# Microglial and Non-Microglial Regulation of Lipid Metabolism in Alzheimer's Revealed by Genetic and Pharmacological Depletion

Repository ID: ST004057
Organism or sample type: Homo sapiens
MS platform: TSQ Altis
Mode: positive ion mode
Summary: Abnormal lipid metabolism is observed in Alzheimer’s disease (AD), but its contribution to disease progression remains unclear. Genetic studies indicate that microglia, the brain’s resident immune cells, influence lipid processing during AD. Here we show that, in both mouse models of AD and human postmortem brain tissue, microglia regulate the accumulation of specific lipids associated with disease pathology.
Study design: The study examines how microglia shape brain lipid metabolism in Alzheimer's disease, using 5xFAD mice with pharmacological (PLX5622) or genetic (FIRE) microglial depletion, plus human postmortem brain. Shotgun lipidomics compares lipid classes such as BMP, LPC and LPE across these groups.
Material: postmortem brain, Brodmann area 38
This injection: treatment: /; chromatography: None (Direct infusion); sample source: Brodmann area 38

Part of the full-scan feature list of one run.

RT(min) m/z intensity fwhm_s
0.08 672.9 7.1e5 9
0.08 554.0 4.1e5 7
0.08 628.1 3.6e5 46
0.10 715.3 7.1e5 9
0.10 676.5 6.2e5 20
0.10 587.8 3.8e5 14
0.10 934.7 3.1e5 10
0.13 648.5 4.3e5 9
0.15 659.2 4.8e5 7
0.17 627.0 3.8e5 13
0.18 730.7 5.9e5 9
0.18 510.8 4.3e5 7
0.18 863.2 3.1e5 7
0.18 897.4 3.1e5 9
0.20 615.1 5.3e5 9
0.20 630.2 5.2e5 20
0.20 691.1 4.8e5 19
0.20 640.5 4.0e5 11
0.20 884.7 3.8e5 5
0.20 890.8 3.5e5 16
0.20 883.7 3.2e5 9
0.20 922.8 3.1e5 6
0.22 704.8 5.0e5 9
0.22 671.0 4.1e5 11
0.22 612.8 4.1e5 15
0.22 602.1 4.0e5 6
0.22 554.5 3.8e5 7
0.22 642.7 3.7e5 15
0.22 610.9 3.1e5 16
0.22 875.5 3.0e5 300
0.23 613.6 6.7e5 6
0.23 589.7 4.1e5 8
0.23 864.6 3.9e5 29
0.23 690.7 3.8e5 35
0.23 660.1 3.8e5 6
0.23 585.5 3.6e5 27
0.23 665.7 3.5e5 16
0.23 748.8 3.1e5 10
0.27 700.1 2.8e5 8
0.30 720.7 2.8e5 9
0.32 619.0 3.2e5 9
0.32 620.7 3.2e5 5
0.32 594.7 2.8e5 6
0.33 580.7 2.8e5 11
0.35 536.2 3.2e5 43
0.35 928.4 3.2e5 6
0.37 594.4 7.1e5 7
0.37 747.4 5.8e5 10
0.37 579.3 3.6e5 39
0.37 944.0 3.2e5 5
0.37 871.3 3.1e5 12
0.38 550.5 4.5e5 9
0.38 953.6 3.4e5 11
0.38 972.5 3.2e5 4
0.38 592.5 3.1e5 9
0.38 956.4 3.0e5 15
0.38 586.6 2.8e5 14
0.40 665.0 3.4e5 40
0.40 532.1 3.3e5 30
0.40 672.1 3.0e5 33
0.40 874.1 3.0e5 15
0.40 608.0 2.9e5 16
0.40 627.3 2.9e5 20
0.40 998.2 2.9e5 8
0.40 887.2 2.8e5 19
0.42 967.4 3.2e5 8
0.42 688.9 3.1e5 19
0.43 978.7 2.9e5 294
0.43 881.1 2.9e5 20
0.45 748.9 4.0e5 11
0.47 878.7 5.7e5 8
0.47 650.4 5.4e5 12
0.47 621.3 4.8e5 37
0.47 909.4 3.9e5 297
0.47 824.0 3.5e5 7
0.47 589.0 3.2e5 9
0.47 934.5 3.1e5 50
0.47 994.7 3.0e5 10
0.47 970.2 2.9e5 33
0.47 654.2 2.8e5 4
0.47 721.3 2.8e5 9
0.48 749.2 4.3e5 26
0.48 901.7 4.1e5 309
0.48 589.8 3.2e5 29
0.48 892.3 3.0e5 37
0.48 956.8 2.9e5 284
0.48 583.5 2.9e5 14
0.50 561.9 4.0e5 7
0.50 748.0 3.9e5 16
0.50 825.2 3.1e5 14
0.50 941.2 3.1e5 27
0.50 729.3 2.8e5 23
0.52 776.9 5.7e5 12
0.52 710.2 4.1e5 7
0.52 645.6 3.6e5 16
0.52 926.9 3.4e5 11
0.52 844.3 3.1e5 29
0.52 687.0 3.1e5 28
0.52 981.6 3.0e5 31
0.53 611.0 4.2e5 8
0.53 613.3 4.1e5 13
0.53 897.8 3.8e5 301
0.53 633.9 3.4e5 15
0.53 657.2 3.2e5 278
0.53 993.6 2.8e5 18
0.55 657.6 4.0e5 15
0.55 584.9 3.6e5 18
0.55 936.5 3.3e5 22
0.55 744.3 3.1e5 13
0.55 883.9 3.1e5 14
0.55 577.4 2.9e5 10
0.55 667.7 2.9e5 28
0.57 755.0 6.3e5 6
0.57 865.5 3.9e5 30
0.57 733.0 3.6e5 13
0.57 707.0 3.1e5 20
0.57 904.7 3.0e5 301
0.57 857.0 3.0e5 12
0.57 860.0 2.8e5 31
0.57 653.8 2.8e5 6
0.58 831.0 5.4e5 8
0.58 703.2 4.1e5 30
0.58 636.0 3.8e5 19
0.58 899.3 3.5e5 12
0.58 627.0 3.4e5 8
0.58 924.1 3.2e5 270
0.58 865.9 3.1e5 25
0.58 973.0 2.8e5 275
0.60 994.3 3.6e5 8
0.60 715.8 3.5e5 278
0.60 886.1 3.4e5 36
0.62 777.8 6.0e5 20
0.62 895.0 3.6e5 266
0.62 922.5 3.5e5 273
0.62 611.4 2.9e5 13
0.62 542.2 2.8e5 38
0.63 750.2 5.2e5 21
0.63 672.9 3.3e5 9
0.63 663.3 3.3e5 11
0.65 730.2 4.2e5 16
0.65 847.7 3.8e5 19
0.65 717.3 3.6e5 276
0.65 985.4 3.6e5 32
0.65 635.0 3.5e5 13
0.65 832.0 3.4e5 16
0.65 929.0 3.2e5 9
0.65 928.2 2.9e5 7
0.65 658.0 2.8e5 28
0.67 689.9 3.8e5 22
0.67 664.1 3.7e5 292
0.67 660.7 3.5e5 283
0.67 825.7 3.3e5 16
0.67 614.9 3.1e5 15
0.67 893.0 2.9e5 26
0.67 970.8 2.9e5 30
0.67 851.3 2.8e5 17
0.68 780.8 1.1e6 7
0.68 908.9 4.0e5 12
0.68 901.9 3.8e5 21
0.68 617.7 3.7e5 15
0.68 600.8 2.8e5 24
0.68 713.9 2.8e5 7
0.70 779.8 7.6e5 5
0.70 927.7 4.7e5 284
0.70 623.5 3.4e5 263
0.70 572.5 3.4e5 8
0.70 575.8 3.3e5 7
0.70 966.7 3.2e5 283
0.70 891.6 3.0e5 281
0.70 530.2 2.8e5 40
0.70 604.1 2.8e5 268
0.72 711.0 6.8e5 16
0.72 949.4 3.8e5 4
0.72 571.1 3.4e5 20
0.72 934.9 3.1e5 20
0.72 865.1 3.0e5 5
0.72 998.8 3.0e5 283
0.73 747.8 3.9e5 262
0.73 699.2 3.7e5 16
0.73 727.9 3.2e5 276
0.73 958.1 3.0e5 284
0.73 620.6 3.0e5 16
0.73 828.8 2.9e5 8
0.73 933.3 2.9e5 11
0.75 677.4 4.7e5 270
0.75 734.1 3.5e5 9
0.75 880.5 3.5e5 33
0.75 582.6 3.3e5 6
0.75 838.1 3.1e5 259
0.75 721.0 2.9e5 266
0.75 646.5 2.8e5 31
0.77 629.8 3.5e5 24
0.77 826.9 3.1e5 11
0.77 563.8 3.1e5 21
0.77 665.9 3.0e5 270
0.78 734.8 3.9e5 12
0.78 597.2 3.7e5 36
0.78 743.8 3.6e5 8
0.78 834.1 3.6e5 9
0.78 868.3 3.5e5 19
